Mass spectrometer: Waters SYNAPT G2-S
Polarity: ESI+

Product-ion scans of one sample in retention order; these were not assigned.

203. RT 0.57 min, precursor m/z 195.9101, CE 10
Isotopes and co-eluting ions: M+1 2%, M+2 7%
113.962  999
108.140  825
135.043  695
115.969  652
129.949  652
57.920  608

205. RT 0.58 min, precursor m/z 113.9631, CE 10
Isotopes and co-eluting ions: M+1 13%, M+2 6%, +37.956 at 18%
74.428  999
76.471  843

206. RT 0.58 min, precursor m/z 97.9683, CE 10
73.959  999
53.745  937
89.339  937
50.612  874
95.755  874

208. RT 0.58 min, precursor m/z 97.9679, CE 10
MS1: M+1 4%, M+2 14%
50.553  999
66.329  857
79.731  857
63.485  803
73.927  803
77.156  750

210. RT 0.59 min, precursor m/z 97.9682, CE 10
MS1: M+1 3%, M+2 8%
66.223  999
68.001  937
64.402  874
79.539  874

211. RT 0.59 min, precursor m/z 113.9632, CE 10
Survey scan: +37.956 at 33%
67.082  999
58.842  888
59.469  833
77.222  833

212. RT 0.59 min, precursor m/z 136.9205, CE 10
73.198  999
68.747  937
103.051  937
113.090  937
81.506  874
90.592  874
94.927  874

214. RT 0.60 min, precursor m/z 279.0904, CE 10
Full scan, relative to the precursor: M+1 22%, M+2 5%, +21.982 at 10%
279.094  999
201.045  860
202.050  526
189.876  454

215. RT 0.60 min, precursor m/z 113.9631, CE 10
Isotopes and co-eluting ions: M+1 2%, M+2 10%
86.965  999

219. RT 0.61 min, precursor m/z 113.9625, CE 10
74.236  999
62.387  844
82.885  844
103.980  844
72.236  788
86.481  788
101.515  788

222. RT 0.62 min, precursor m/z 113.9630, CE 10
53.470  999
86.122  999
63.968  937
75.400  937
74.163  936
70.993  874

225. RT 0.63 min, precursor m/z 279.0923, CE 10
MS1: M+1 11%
97.999  999
138.969  617
84.935  411
149.893  411

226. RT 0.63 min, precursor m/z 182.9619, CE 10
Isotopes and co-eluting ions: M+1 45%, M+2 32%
90.863  999
98.728  825
75.480  767
67.824  652
103.308  652
109.088  652
117.708  652
130.751  652
60.595  608
154.976  608

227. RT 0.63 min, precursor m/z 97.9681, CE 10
81.993  999
66.398  881
51.200  823
86.762  823

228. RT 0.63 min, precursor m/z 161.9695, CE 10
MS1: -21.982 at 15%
65.413  999
50.600  939
87.592  939
126.787  939
106.742  881
141.879  881
60.223  822
142.997  822

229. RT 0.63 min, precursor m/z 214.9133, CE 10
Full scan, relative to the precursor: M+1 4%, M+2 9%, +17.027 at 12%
176.960  999
156.964  272
177.964  254
112.965  209
110.096  191
197.844  127

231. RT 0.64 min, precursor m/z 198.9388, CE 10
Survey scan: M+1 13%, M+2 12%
182.962  999
82.947  457
97.898  408
146.922  408
84.959  381
137.944  315
182.924  289
97.020  210
127.971  210
66.969  197
97.108  197
132.045  197
107.075  184
126.926  184

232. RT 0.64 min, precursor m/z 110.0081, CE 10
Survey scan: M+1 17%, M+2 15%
53.809  999
56.698  999
76.298  999
50.690  932

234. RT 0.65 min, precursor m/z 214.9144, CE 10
182.963  999
140.917  842
176.960  823
198.937  725
155.082  646
154.953  470
110.975  372
131.876  313
182.847  313
139.066  294
72.102  274

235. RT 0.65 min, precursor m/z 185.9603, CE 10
115.985  999
77.942  349
174.032  349
63.094  344

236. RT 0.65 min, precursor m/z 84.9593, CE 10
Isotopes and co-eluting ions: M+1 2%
57.235  999
63.253  999
59.835  937
50.520  874
66.485  874

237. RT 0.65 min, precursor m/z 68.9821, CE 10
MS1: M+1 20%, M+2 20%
65.244  999
66.321  999
53.916  988
66.022  932

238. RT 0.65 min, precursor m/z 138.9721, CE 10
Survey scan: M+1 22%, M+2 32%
51.963  999
128.062  961
65.533  909
81.827  853
85.007  853
130.484  853
67.660  796
73.573  796
81.423  796
82.643  796
84.175  796
100.386  796

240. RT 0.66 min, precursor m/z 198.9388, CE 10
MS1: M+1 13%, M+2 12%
138.973  999
182.962  718
108.961  655
155.950  458
198.938  458
124.939  281
65.973  239
84.959  229
183.966  198
156.911  166
103.042  156
106.119  146
140.149  146

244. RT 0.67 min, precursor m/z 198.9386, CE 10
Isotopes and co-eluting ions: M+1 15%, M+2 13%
182.961  999
124.940  486
138.972  442
81.062  407
110.978  256
111.980  256
184.960  256
109.962  239
110.960  203
138.940  193
154.968  177
183.957  159
109.012  150
70.959  141
103.063  133

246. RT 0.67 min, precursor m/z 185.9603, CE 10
126.975  999
81.966  620
139.061  586
117.111  276
81.072  258
150.833  258

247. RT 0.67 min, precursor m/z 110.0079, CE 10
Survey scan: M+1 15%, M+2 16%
55.202  999
72.911  999

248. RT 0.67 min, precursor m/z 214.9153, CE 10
198.938  999
182.962  579
108.964  428
140.917  415
138.969  391
64.971  218
108.959  215
110.977  198
182.968  193
189.063  178
148.074  158
124.938  134
174.940  119
84.959  114
156.966  114
156.960  104
112.974  99
154.965  84
96.961  74
115.919  74
130.091  69

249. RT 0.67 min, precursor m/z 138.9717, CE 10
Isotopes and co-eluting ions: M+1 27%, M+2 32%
98.978  999
99.936  856
85.974  535
99.978  500

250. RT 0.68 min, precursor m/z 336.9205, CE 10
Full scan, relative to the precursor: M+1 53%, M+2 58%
140.973  999
182.960  884
183.963  489
178.952  395
206.926  302
184.958  250
181.861  239
186.921  239
296.933  239
297.888  208
224.941  208
108.961  205
156.969  198
309.267  177
78.941  156
176.907  156
84.913  146
304.760  146

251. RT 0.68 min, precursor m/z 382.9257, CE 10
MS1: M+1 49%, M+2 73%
337.920  999
222.941  810
336.917  708
214.917  655
339.865  534
178.952  460
338.919  459
324.909  422
339.919  396
338.931  384
309.923  379
195.945  336
296.878  310
140.919  301
187.171  301
336.923  301
181.955  293
224.938  293
323.875  284
271.890  276
150.956  250
241.968  250
185.796  241
341.873  241
198.938  233
252.899  224
243.956  207
325.908  207

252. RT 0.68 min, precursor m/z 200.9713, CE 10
182.961  999
138.973  953
108.959  722
183.961  431
184.960  394
108.963  320
109.963  302
84.962  254
110.982  229
182.971  229
109.846  220
154.964  211
183.977  211
83.983  202
84.988  151
139.973  147
140.967  146
158.978  128

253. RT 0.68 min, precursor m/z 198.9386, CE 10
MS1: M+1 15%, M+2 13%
108.962  999
138.974  964
182.964  750
182.960  482
136.925  477
110.978  444
85.962  389
184.959  355
139.968  333
183.960  322
124.940  287
190.918  255
84.960  211
142.949  211
80.967  205
82.981  183
119.914  178
92.934  166
134.052  155

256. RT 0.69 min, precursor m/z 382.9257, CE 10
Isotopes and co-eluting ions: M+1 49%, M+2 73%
336.918  999
337.924  846
223.942  672
338.924  592
214.917  527
264.919  520
262.923  389
222.940  375
324.902  313
180.894  305
339.919  291
224.940  285
194.949  276
310.928  263
338.913  260
178.947  239
340.919  238
340.911  235
336.932  232
258.961  208
170.927  194
266.881  187
312.883  187
194.945  175
183.024  173
224.946  168
135.963  160
284.862  146

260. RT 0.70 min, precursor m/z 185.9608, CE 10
170.913  999
175.058  699
96.943  494
140.914  450
108.895  400
153.981  375
177.878  375

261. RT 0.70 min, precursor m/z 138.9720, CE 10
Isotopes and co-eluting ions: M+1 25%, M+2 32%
57.532  999
63.868  999
70.682  999
73.206  999
80.980  999
98.527  999
118.670  999
120.383  999
71.867  932
95.700  932

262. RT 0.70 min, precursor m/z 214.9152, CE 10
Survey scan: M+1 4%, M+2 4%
182.961  999
141.955  598
108.960  470
154.966  444
199.940  316
144.910  290
155.963  283
214.914  273
138.973  256
125.940  239
158.929  213
198.905  188
198.939  188
155.968  179
126.096  168
140.911  162
146.081  145
168.154  128
173.032  128
183.149  128
96.929  124
114.015  120
156.848  120
96.924  98

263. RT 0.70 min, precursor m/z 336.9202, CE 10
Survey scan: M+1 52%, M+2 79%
182.964  999
299.885  679
239.799  419
182.953  296
287.082  284
84.958  271
140.970  247
139.977  234
229.997  220
60.995  185
184.958  185
225.800  185
237.942  185
324.753  185
254.278  173
282.226  173

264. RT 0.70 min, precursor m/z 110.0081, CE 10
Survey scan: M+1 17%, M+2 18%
74.067  999
95.211  999
61.738  932
74.775  932
79.984  932
103.328  932

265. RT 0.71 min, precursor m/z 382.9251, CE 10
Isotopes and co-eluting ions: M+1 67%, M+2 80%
339.922  999
222.948  929
180.955  816
223.945  748
337.919  666
326.898  533
338.917  500
222.939  469
342.871  466
264.921  433
196.947  416
269.203  400
336.916  400
207.029  383
140.913  366
148.944  350
179.951  316
214.917  316
221.899  316
338.882  316
105.951  300
240.891  300
337.939  300
176.903  295
266.921  283
341.045  283
350.932  283
152.152  250

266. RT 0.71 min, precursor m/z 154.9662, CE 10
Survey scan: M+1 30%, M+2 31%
104.709  999
68.434  944
70.154  944
75.891  832
112.547  832
53.329  777

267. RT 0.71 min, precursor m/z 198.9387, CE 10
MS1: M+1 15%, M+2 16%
138.971  999
184.173  742
198.937  685
179.904  657
94.039  457
139.913  428
74.994  400

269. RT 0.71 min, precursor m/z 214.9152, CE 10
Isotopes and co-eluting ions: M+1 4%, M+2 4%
108.960  999
198.934  738
182.956  476
118.042  380
200.933  357
77.029  333

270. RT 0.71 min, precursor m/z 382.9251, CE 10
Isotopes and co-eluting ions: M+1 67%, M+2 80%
196.937  999
367.873  897
274.045  589
339.923  538
328.164  512
55.009  487
76.058  461
111.892  410
240.953  384
250.913  384
81.913  359
141.087  359

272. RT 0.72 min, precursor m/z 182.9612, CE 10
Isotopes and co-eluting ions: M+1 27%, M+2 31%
128.755  999
77.252  565
60.102  476
96.303  261
84.941  246
67.824  230
77.217  230
77.227  230
104.250  229
80.751  228
153.451  215

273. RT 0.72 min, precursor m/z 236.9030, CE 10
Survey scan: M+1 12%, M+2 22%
139.559  999
121.356  917
149.898  845
67.053  654
57.533  611
179.926  576
192.634  576
63.866  538
125.551  538

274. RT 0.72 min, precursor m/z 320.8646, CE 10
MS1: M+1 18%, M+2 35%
168.812  999
258.161  491
291.725  475
236.900  459
307.031  377
122.924  262
271.178  262
127.169  246
259.746  246
313.738  246
167.052  229

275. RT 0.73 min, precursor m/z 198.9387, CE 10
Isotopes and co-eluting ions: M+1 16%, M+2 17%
106.462  999
116.192  999
176.140  999
58.106  932
59.826  932
89.834  932
112.528  932
123.841  932

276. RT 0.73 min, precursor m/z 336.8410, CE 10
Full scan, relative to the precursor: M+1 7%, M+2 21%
252.884  999
316.931  999
237.265  937
247.997  937
261.005  937
137.948  874

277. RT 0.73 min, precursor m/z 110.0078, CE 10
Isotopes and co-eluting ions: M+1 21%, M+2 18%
68.277  999
55.052  933
77.669  933

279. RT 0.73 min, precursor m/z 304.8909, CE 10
143.057  999
239.218  999
60.092  932
296.319  932
